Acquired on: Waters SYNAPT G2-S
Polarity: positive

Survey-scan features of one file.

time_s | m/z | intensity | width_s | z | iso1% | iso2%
429 | 331.151 | 1.2e3 | 15 | - | - | -
429 | 493.240 | 1.1e3 | 53 | - | - | -
429 | 527.319 | 8.0e2 | 29 | - | - | -
434 | 349.202 | 1.3e3 | 20 | - | - | -
434 | 249.147 | 1.0e3 | 25 | - | - | -
434 | 481.240 | 9.4e2 | 37 | - | - | -
434 | 481.275 | 8.1e2 | 40 | - | - | -
434 | 539.274 | 6.6e2 | 25 | - | - | -
437 | 383.168 | 3.4e3 | 17 | - | - | -
437 | 469.241 | 2.4e3 | 29 | - | - | -
437 | 417.186 | 5.1e2 | 20 | - | - | -
441 | 441.186 | 3.4e3 | 12 | - | - | -
441 | 271.188 | 3.0e3 | 12 | - | - | -
441 | 635.375 | 2.4e3 | 15 | 1 | 48 | -
441 | 383.331 | 1.5e3 | 20 | - | - | -
441 | 179.143 | 8.4e2 | 20 | - | - | -
441 | 209.153 | 5.4e2 | 28 | - | - | -
445 | 495.255 | 3.3e3 | 20 | - | - | -
445 | 507.256 | 3.2e3 | 17 | - | - | -
445 | 551.284 | 1.2e3 | 25 | - | - | -
445 | 509.269 | 4.7e2 | 28 | - | - | -
445 | 385.181 | 4.5e2 | 28 | - | - | -
445 | 321.207 | 4.4e2 | 45 | - | - | -
449 | 471.256 | 1.9e3 | 17 | - | - | -
449 | 231.138 | 1.5e3 | 17 | - | - | -
449 | 483.262 | 4.7e2 | 28 | - | - | -
449 | 521.268 | 4.2e2 | 28 | - | - | -
454 | 537.302 | 3.1e3 | 21 | 1 | 23 | -
454 | 421.182 | 1.1e3 | 13 | - | - | -
454 | 194.118 | 1.0e3 | 161 | - | - | -
454 | 581.331 | 8.6e2 | 17 | - | - | -
454 | 497.269 | 7.1e2 | 21 | - | - | -
454 | 423.236 | 4.6e2 | 28 | - | - | -
454 | 451.226 | 4.0e2 | 28 | - | - | -
457 | 350.254 | 3.0e3 | 25 | - | - | -
457 | 403.209 | 1.5e3 | 17 | - | - | -
457 | 293.209 | 1.4e3 | 54 | - | - | -
457 | 251.128 | 1.4e3 | 36 | - | - | -
457 | 115.965 | 1.3e3 | 105 | - | - | -
457 | 433.181 | 1.1e3 | 20 | - | - | -
457 | 319.188 | 2.7e2 | 40 | - | - | -
462 | 367.209 | 3.8e3 | 28 | - | - | -
462 | 447.235 | 2.8e3 | 15 | - | - | -
462 | 407.201 | 7.3e2 | 49 | - | - | -
462 | 317.136 | 6.3e2 | 25 | - | - | -
462 | 507.291 | 5.0e2 | 36 | - | - | -
462 | 112.968 | 4.6e2 | 32 | - | - | -
462 | 220.935 | 2.1e2 | 28 | - | - | -
466 | 421.219 | 4.0e3 | 20 | - | - | -
466 | 443.201 | 2.4e3 | 20 | - | - | -
466 | 329.230 | 1.6e3 | 20 | - | - | -
466 | 300.326 | 1.1e3 | 16 | - | - | -
466 | 165.992 | 3.5e2 | 36 | - | - | -
469 | 259.167 | 1.6e3 | 15 | - | - | -
469 | 429.240 | 4.5e2 | 23 | - | - | -
469 | 158.097 | 4.3e2 | 31 | - | - | -
469 | 239.091 | 3.4e2 | 25 | - | - | -
469 | 311.215 | 1.8e2 | 35 | - | - | -
474 | 139.988 | 2.1e3 | 138 | - | - | -
474 | 337.233 | 1.1e3 | 25 | - | - | -
474 | 245.151 | 3.3e2 | 48 | - | - | -
474 | 489.284 | 2.1e2 | 28 | - | - | -
477 | 337.237 | 5.7e2 | 36 | - | - | -
477 | 117.960 | 5.7e2 | 85 | - | - | -
477 | 255.210 | 4.4e2 | 16 | - | - | -
477 | 414.337 | 3.0e2 | 31 | - | - | -
482 | 100.957 | 1.3e3 | 125 | - | - | -
482 | 288.922 | 3.8e2 | 36 | - | - | -
482 | 476.261 | 2.2e2 | 25 | - | - | -
485 | 351.214 | 1.7e3 | 16 | - | - | -
485 | 463.227 | 5.1e2 | 25 | - | - | -
485 | 268.300 | 4.5e2 | 28 | - | - | -
485 | 126.960 | 3.8e2 | 76 | - | - | -
485 | 165.991 | 3.0e2 | 60 | - | - | -
485 | 466.300 | 3.0e2 | 28 | - | - | -
485 | 263.161 | 2.3e2 | 28 | - | - | -
485 | 251.163 | 2.1e2 | 25 | - | - | -
490 | 286.310 | 1.4e3 | 23 | - | - | -
490 | 436.346 | 8.0e2 | 28 | - | - | -
490 | 367.246 | 6.6e2 | 15 | - | - | -
490 | 385.177 | 5.4e2 | 28 | - | - | -
490 | 216.128 | 2.8e2 | 20 | - | - | -
490 | 265.144 | 2.5e2 | 32 | - | - | -
494 | 241.178 | 2.6e3 | 16 | - | - | -
494 | 249.183 | 1.5e3 | 23 | - | - | -
494 | 174.090 | 3.8e2 | 71 | - | - | -
494 | 195.122 | 2.4e2 | 33 | - | - | -
497 | 321.204 | 1.4e3 | 15 | - | - | -
497 | 301.140 | 1.4e3 | 15 | - | - | -
497 | 325.200 | 6.8e2 | 48 | - | - | -
497 | 100.510 | 3.5e2 | 76 | - | - | -
497 | 414.333 | 2.7e2 | 28 | - | - | -
497 | 317.211 | 2.7e2 | 48 | - | - | -
502 | 226.159 | 2.7e2 | 44 | - | - | -
502 | 119.087 | 2.7e2 | 40 | - | - | -
502 | 104.071 | 2.5e2 | 25 | - | - | -
502 | 141.067 | 1.9e2 | 28 | - | - | -
502 | 150.102 | 1.7e2 | 40 | - | - | -
505 | 124.965 | 7.0e2 | 105 | - | - | -
505 | 293.209 | 6.7e2 | 35 | - | - | -
505 | 441.224 | 4.3e2 | 33 | - | - | -
510 | 449.285 | 1.6e3 | 23 | - | - | -
510 | 263.198 | 1.3e3 | 25 | 1 | 22 | -
510 | 199.180 | 6.6e2 | 100 | - | - | -
510 | 383.309 | 4.6e2 | 25 | - | - | -
513 | 105.035 | 9.6e2 | 28 | - | - | -
513 | 158.095 | 4.5e2 | 33 | - | - | -
513 | 379.245 | 3.8e2 | 32 | - | - | -
513 | 351.251 | 3.7e2 | 36 | - | - | -
513 | 282.280 | 2.8e2 | 25 | - | - | -
518 | 395.240 | 7.3e2 | 40 | - | - | -
518 | 353.231 | 2.7e2 | 56 | - | - | -
522 | 279.193 | 3.1e3 | 20 | - | - | -
522 | 361.235 | 1.9e3 | 20 | - | - | -
522 | 561.359 | 1.4e3 | 20 | - | - | -
522 | 317.208 | 9.1e2 | 15 | - | - | -
522 | 219.175 | 4.3e2 | 36 | - | - | -
522 | 278.903 | 2.8e2 | 52 | - | - | -
522 | 249.111 | 1.8e2 | 20 | - | - | -
525 | 149.024 | 2.2e3 | 15 | - | - | -
525 | 317.117 | 1.1e3 | 20 | - | - | -
525 | 508.383 | 7.5e2 | 33 | - | - | -
525 | 638.388 | 3.3e2 | 33 | - | - | -
525 | 327.215 | 1.9e2 | 25 | - | - | -
530 | 595.354 | 3.7e3 | 15 | 1 | 27 | -
530 | 529.317 | 2.0e3 | 17 | - | - | -
530 | 277.214 | 1.4e3 | 33 | - | - | -
530 | 397.322 | 2.5e2 | 37 | - | - | -
530 | 329.203 | 2.0e2 | 45 | - | - | -
533 | 295.188 | 1.0e3 | 17 | - | - | -
533 | 349.236 | 7.9e2 | 20 | - | - | -
533 | 319.225 | 5.5e2 | 63 | - | - | -
533 | 150.130 | 3.5e2 | 28 | - | - | -
533 | 180.113 | 3.4e2 | 23 | - | - | -
533 | 189.115 | 3.2e2 | 25 | - | - | -
538 | 321.240 | 1.0e3 | 25 | - | - | -
538 | 550.430 | 9.4e2 | 28 | 1 | 54 | -
538 | 213.146 | 6.9e2 | 32 | - | - | -
538 | 229.156 | 3.9e2 | 73 | - | - | -
538 | 277.177 | 2.9e2 | 104 | - | - | -
542 | 291.229 | 1.6e3 | 23 | - | - | -
542 | 345.238 | 1.3e3 | 17 | - | - | -
542 | 375.214 | 4.1e2 | 147 | - | - | -
542 | 339.158 | 2.8e2 | 23 | - | - | -
546 | 363.251 | 3.2e3 | 20 | - | - | -
546 | 311.219 | 3.1e3 | 15 | - | - | -
546 | 361.272 | 1.1e3 | 20 | - | - | -
546 | 399.215 | 1.0e3 | 28 | - | - | -
546 | 619.439 | 5.7e2 | 25 | - | - | -
546 | 164.931 | 5.3e2 | 48 | - | - | -
546 | 308.207 | 4.5e2 | 56 | - | - | -
546 | 702.861 | 4.0e2 | 72 | - | - | -
546 | 156.043 | 3.9e2 | 73 | - | - | -
546 | 222.909 | 3.2e2 | 28 | - | - | -
546 | 332.336 | 3.0e2 | 32 | - | - | -
550 | 315.229 | 3.1e3 | 16 | - | - | -
550 | 376.319 | 8.6e2 | 20 | - | - | -
550 | 313.235 | 7.4e2 | 43 | - | - | -
550 | 307.225 | 5.7e2 | 43 | - | - | -
550 | 285.131 | 4.4e2 | 103 | - | - | -
550 | 300.885 | 4.4e2 | 88 | - | - | -
550 | 368.872 | 4.1e2 | 40 | - | - | -
550 | 302.148 | 4.0e2 | 28 | - | - | -
550 | 182.058 | 4.0e2 | 84 | - | - | -
550 | 663.463 | 3.6e2 | 25 | - | - | -
550 | 556.858 | 2.9e2 | 28 | - | - | -
550 | 310.835 | 2.8e2 | 51 | - | - | -
550 | 152.082 | 2.4e2 | 43 | - | - | -
553 | 305.246 | 1.2e3 | 28 | 1 | 25 | -
553 | 141.066 | 3.4e2 | 61 | - | - | -
553 | 277.104 | 2.8e2 | 31 | - | - | -
558 | 357.240 | 1.6e3 | 20 | - | - | -
558 | 374.303 | 1.3e3 | 28 | - | - | -
558 | 187.126 | 1.0e3 | 117 | - | - | -
558 | 136.049 | 8.8e2 | 96 | - | - | -
558 | 230.248 | 7.8e2 | 72 | - | - | -
558 | 285.203 | 6.4e2 | 51 | - | - | -
558 | 128.954 | 4.7e2 | 40 | - | - | -
558 | 242.848 | 4.6e2 | 92 | - | - | -
558 | 151.097 | 4.5e2 | 23 | - | - | -
558 | 622.469 | 4.3e2 | 23 | - | - | -
558 | 195.124 | 4.3e2 | 36 | - | - | -
558 | 152.023 | 3.8e2 | 81 | - | - | -
558 | 290.075 | 3.4e2 | 52 | - | - | -
562 | 301.075 | 1.4e3 | 249 | 1 | 31 | -
562 | 144.983 | 1.0e3 | 108 | - | - | -
562 | 331.209 | 7.6e2 | 90 | - | - | -
562 | 352.896 | 6.0e2 | 33 | - | - | -
562 | 220.112 | 6.0e2 | 112 | - | - | -
562 | 329.229 | 4.1e2 | 64 | - | - | -
562 | 333.276 | 3.4e2 | 36 | - | - | -
562 | 413.230 | 3.3e2 | 21 | - | - | -
562 | 207.099 | 3.3e2 | 20 | - | - | -
562 | 234.983 | 3.3e2 | 64 | - | - | -
562 | 149.083 | 3.1e2 | 107 | - | - | -
562 | 409.289 | 3.1e2 | 33 | - | - | -
562 | 237.110 | 2.7e2 | 48 | - | - | -
562 | 136.087 | 2.7e2 | 135 | - | - | -
562 | 182.895 | 2.5e2 | 28 | - | - | -
562 | 182.078 | 2.5e2 | 48 | - | - | -
566 | 184.889 | 2.5e3 | 100 | - | - | -
566 | 171.150 | 2.0e3 | 87 | 1 | 19 | -
566 | 114.067 | 1.9e3 | 81 | - | - | -
566 | 261.110 | 1.6e3 | 273 | - | - | -
566 | 199.181 | 1.1e3 | 128 | - | - | -
566 | 252.876 | 7.6e2 | 92 | - | - | -
566 | 236.168 | 7.2e2 | 68 | - | - | -
566 | 146.981 | 6.0e2 | 60 | - | - | -
566 | 320.864 | 5.9e2 | 92 | - | - | -
566 | 366.139 | 5.8e2 | 75 | - | - | -
566 | 137.071 | 5.8e2 | 41 | - | - | -
566 | 365.106 | 5.6e2 | 65 | - | - | -
566 | 241.177 | 4.5e2 | 44 | - | - | -
566 | 114.092 | 4.4e2 | 61 | - | - | -
566 | 175.132 | 4.4e2 | 73 | - | - | -
566 | 226.159 | 4.3e2 | 100 | - | - | -
566 | 307.222 | 4.3e2 | 25 | - | - | -
566 | 249.184 | 3.6e2 | 48 | - | - | -
566 | 592.812 | 3.4e2 | 48 | - | - | -
566 | 517.335 | 3.2e2 | 20 | - | - | -
566 | 249.146 | 3.1e2 | 75 | - | - | -
566 | 236.999 | 3.0e2 | 84 | - | - | -
566 | 167.118 | 2.8e2 | 56 | - | - | -
566 | 191.104 | 2.7e2 | 44 | - | - | -
566 | 338.107 | 2.4e2 | 56 | - | - | -
566 | 268.850 | 2.2e2 | 44 | - | - | -
570 | 373.234 | 1.7e3 | 20 | - | - | -
570 | 327.229 | 1.2e3 | 25 | - | - | -
570 | 158.097 | 8.1e2 | 68 | - | - | -
570 | 319.261 | 7.7e2 | 24 | - | - | -
570 | 271.151 | 7.2e2 | 53 | - | - | -
570 | 193.132 | 5.9e2 | 61 | - | - | -
570 | 350.255 | 5.4e2 | 88 | - | - | -
570 | 371.256 | 5.2e2 | 12 | - | - | -
570 | 373.218 | 5.1e2 | 23 | - | - | -
570 | 178.123 | 4.9e2 | 20 | - | - | -
570 | 378.900 | 4.9e2 | 64 | - | - | -
570 | 200.863 | 4.6e2 | 81 | - | - | -
570 | 566.888 | 4.6e2 | 56 | - | - | -
570 | 185.889 | 4.5e2 | 56 | - | - | -
570 | 121.040 | 4.1e2 | 51 | - | - | -
570 | 176.119 | 3.7e2 | 48 | - | - | -
570 | 104.071 | 2.9e2 | 53 | - | - | -
570 | 263.197 | 2.7e2 | 31 | - | - | -
570 | 158.030 | 2.6e2 | 72 | - | - | -
570 | 307.151 | 2.6e2 | 67 | - | - | -
570 | 204.124 | 2.6e2 | 52 | - | - | -
570 | 291.192 | 2.2e2 | 51 | - | - | -
570 | 284.331 | 2.1e2 | 72 | - | - | -
570 | 200.237 | 2.0e2 | 28 | - | - | -
570 | 232.169 | 1.8e2 | 28 | - | - | -
575 | 273.167 | 2.3e3 | 256 | - | - | -
575 | 166.084 | 2.1e3 | 105 | 1 | 17 | -
575 | 256.263 | 1.2e3 | 20 | - | - | -
575 | 242.925 | 8.4e2 | 119 | - | - | -
575 | 224.030 | 8.2e2 | 48 | - | - | -
575 | 109.077 | 7.0e2 | 76 | - | - | -
575 | 575.411 | 5.4e2 | 32 | - | - | -
575 | 125.108 | 5.1e2 | 64 | - | - | -
575 | 259.116 | 4.5e2 | 40 | - | - | -
575 | 291.156 | 3.7e2 | 44 | - | - | -
575 | 289.124 | 3.6e2 | 23 | - | - | -
575 | 275.163 | 3.6e2 | 23 | - | - | -
575 | 378.904 | 3.4e2 | 40 | - | - | -
575 | 343.171 | 3.1e2 | 68 | - | - | -
575 | 304.299 | 2.6e2 | 69 | - | - | -
575 | 189.051 | 2.3e2 | 24 | - | - | -
578 | 207.111 | 9.1e2 | 56 | - | - | -
578 | 301.162 | 7.3e2 | 253 | - | - | -
578 | 239.089 | 7.1e2 | 302 | - | - | -
578 | 162.103 | 5.9e2 | 103 | - | - | -
578 | 167.094 | 2.8e2 | 33 | - | - | -
578 | 177.113 | 2.6e2 | 99 | - | - | -
578 | 130.160 | 2.5e2 | 59 | - | - | -
578 | 165.139 | 2.5e2 | 78 | - | - | -
578 | 147.092 | 2.3e2 | 68 | - | - | -
578 | 321.202 | 2.2e2 | 28 | - | - | -
578 | 415.278 | 2.2e2 | 35 | - | - | -
581 | 357.204 | 1.3e3 | 20 | - | - | -
581 | 282.222 | 1.1e3 | 51 | - | - | -
581 | 844.747 | 5.6e2 | 47 | - | - | -
581 | 163.099 | 5.3e2 | 41 | - | - | -
581 | 294.939 | 4.9e2 | 64 | - | - | -
581 | 305.157 | 4.3e2 | 72 | - | - | -
581 | 270.978 | 4.1e2 | 87 | - | - | -
581 | 221.115 | 3.6e2 | 96 | - | - | -
581 | 843.751 | 3.3e2 | 20 | - | - | -
581 | 624.843 | 3.1e2 | 71 | - | - | -
581 | 354.895 | 3.0e2 | 99 | - | - | -
581 | 221.077 | 2.7e2 | 174 | - | - | -
581 | 153.103 | 2.7e2 | 84 | - | - | -
581 | 455.276 | 1.8e2 | 28 | - | - | -
581 | 253.140 | 1.8e2 | 20 | - | - | -
586 | 226.952 | 3.5e3 | 162 | - | - | -
586 | 352.898 | 8.4e2 | 97 | - | - | -
586 | 135.003 | 8.2e2 | 80 | - | - | -
586 | 137.108 | 6.9e2 | 242 | - | - | -
586 | 353.268 | 5.2e2 | 24 | - | - | -
586 | 250.178 | 4.5e2 | 116 | - | - | -
586 | 106.951 | 4.5e2 | 48 | - | - | -
586 | 232.897 | 4.2e2 | 67 | - | - | -
586 | 488.872 | 3.3e2 | 64 | - | - | -
586 | 231.083 | 2.6e2 | 36 | - | - | -
586 | 139.087 | 2.6e2 | 95 | - | - | -
586 | 349.183 | 2.4e2 | 49 | - | - | -
586 | 172.112 | 2.3e2 | 31 | - | - | -
586 | 156.081 | 1.9e2 | 59 | - | - | -
586 | 770.844 | 1.7e2 | 31 | - | - | -
590 | 446.886 | 4.0e2 | 79 | - | - | -
590 | 274.169 | 3.8e2 | 108 | - | - | -
590 | 227.127 | 3.6e2 | 95 | - | - | -
590 | 151.087 | 3.0e2 | 63 | - | - | -
590 | 388.850 | 2.9e2 | 44 | - | - | -
590 | 291.159 | 2.9e2 | 55 | - | - | -
590 | 225.110 | 2.8e2 | 44 | - | - | -
590 | 214.148 | 2.5e2 | 44 | - | - | -
590 | 229.069 | 2.3e2 | 51 | - | - | -
590 | 465.318 | 2.2e2 | 20 | - | - | -
590 | 327.252 | 2.1e2 | 111 | - | - | -
590 | 249.109 | 2.0e2 | 47 | - | - | -
594 | 413.323 | 2.5e3 | 16 | - | - | -
594 | 362.926 | 1.5e3 | 134 | - | - | -
594 | 215.090 | 7.9e2 | 131 | - | - | -
594 | 498.900 | 4.4e2 | 95 | - | - | -
594 | 501.374 | 4.1e2 | 51 | - | - | -
594 | 167.080 | 3.1e2 | 71 | - | - | -
594 | 327.177 | 3.0e2 | 28 | - | - | -
594 | 456.837 | 2.8e2 | 76 | - | - | -
594 | 582.861 | 2.6e2 | 47 | - | - | -
598 | 174.128 | 9.4e2 | 108 | - | - | -
598 | 420.884 | 7.2e2 | 83 | - | - | -
598 | 137.072 | 3.7e2 | 28 | - | - | -
598 | 359.203 | 2.5e2 | 88 | - | - | -
598 | 207.100 | 2.1e2 | 16 | - | - | -
602 | 550.628 | 3.4e3 | 20 | 1 | 50 | -
602 | 261.131 | 1.2e3 | 202 | - | - | -
602 | 174.082 | 1.1e3 | 130 | - | - | -
602 | 201.074 | 1.1e3 | 261 | - | - | -
602 | 271.188 | 9.0e2 | 131 | - | - | -
602 | 138.103 | 8.7e2 | 246 | - | - | -
602 | 466.319 | 7.3e2 | 31 | - | - | -
602 | 111.092 | 5.9e2 | 249 | - | - | -
602 | 247.169 | 4.5e2 | 36 | - | - | -
602 | 277.104 | 3.5e2 | 20 | - | - | -
602 | 273.094 | 3.5e2 | 72 | - | - | -
602 | 181.095 | 3.2e2 | 39 | - | - | -
602 | 313.161 | 2.8e2 | 67 | - | - | -
602 | 455.333 | 2.4e2 | 36 | - | - | -
602 | 267.159 | 2.3e2 | 67 | - | - | -
602 | 180.112 | 2.1e2 | 23 | - | - | -
602 | 289.177 | 2.1e2 | 32 | - | - | -
602 | 329.156 | 2.0e2 | 68 | - | - | -
602 | 149.071 | 1.7e2 | 32 | - | - | -
606 | 363.250 | 2.3e3 | 20 | - | - | -
606 | 226.016 | 3.3e2 | 36 | - | - | -
606 | 191.118 | 2.3e2 | 28 | - | - | -
606 | 811.755 | 1.9e2 | 32 | - | - | -
609 | 385.235 | 2.5e3 | 15 | - | - | -
609 | 430.913 | 1.1e3 | 84 | - | - | -
609 | 352.901 | 6.0e2 | 20 | - | - | -
609 | 259.092 | 3.2e2 | 16 | - | - | -
609 | 446.887 | 3.2e2 | 80 | - | - | -
609 | 163.124 | 3.1e2 | 31 | - | - | -
609 | 361.145 | 2.6e2 | 39 | - | - | -
609 | 329.208 | 2.4e2 | 28 | - | - | -
609 | 183.096 | 2.0e2 | 60 | - | - | -
609 | 263.160 | 1.6e2 | 72 | - | - | -
614 | 495.340 | 1.1e3 | 28 | - | - | -
614 | 339.288 | 5.9e2 | 28 | - | - | -
614 | 634.874 | 3.7e2 | 119 | - | - | -
614 | 471.364 | 3.1e2 | 40 | - | - | -
614 | 326.378 | 2.6e2 | 32 | - | - | -
614 | 325.200 | 2.4e2 | 28 | - | - | -
614 | 234.894 | 2.1e2 | 28 | - | - | -
614 | 323.146 | 2.0e2 | 39 | - | - | -
614 | 845.751 | 2.0e2 | 59 | - | - | -
617 | 216.128 | 5.0e2 | 173 | - | - | -
617 | 341.261 | 3.3e2 | 24 | - | - | -
617 | 313.232 | 2.7e2 | 32 | - | - | -
617 | 295.154 | 2.1e2 | 34 | - | - | -
617 | 214.112 | 1.7e2 | 36 | - | - | -
622 | 349.271 | 5.9e2 | 28 | - | - | -
622 | 337.235 | 3.8e2 | 16 | - | - | -
622 | 265.141 | 3.0e2 | 91 | - | - | -
622 | 556.856 | 2.7e2 | 39 | - | - | -
622 | 135.092 | 2.2e2 | 79 | - | - | -
622 | 245.077 | 2.1e2 | 44 | - | - | -
622 | 235.095 | 1.8e2 | 28 | - | - | -
622 | 166.122 | 1.8e2 | 67 | - | - | -
622 | 367.143 | 1.6e2 | 24 | - | - | -
622 | 223.094 | 1.6e2 | 59 | - | - | -
625 | 524.360 | 1.4e3 | 15 | - | - | -
625 | 343.131 | 4.0e2 | 32 | - | - | -
625 | 236.165 | 3.9e2 | 36 | - | - | -
625 | 273.131 | 3.4e2 | 116 | - | - | -
625 | 692.827 | 3.0e2 | 60 | - | - | -
625 | 245.136 | 3.0e2 | 100 | - | - | -
625 | 161.108 | 2.4e2 | 20 | - | - | -
625 | 192.114 | 2.2e2 | 44 | - | - | -
625 | 124.077 | 2.0e2 | 55 | - | - | -
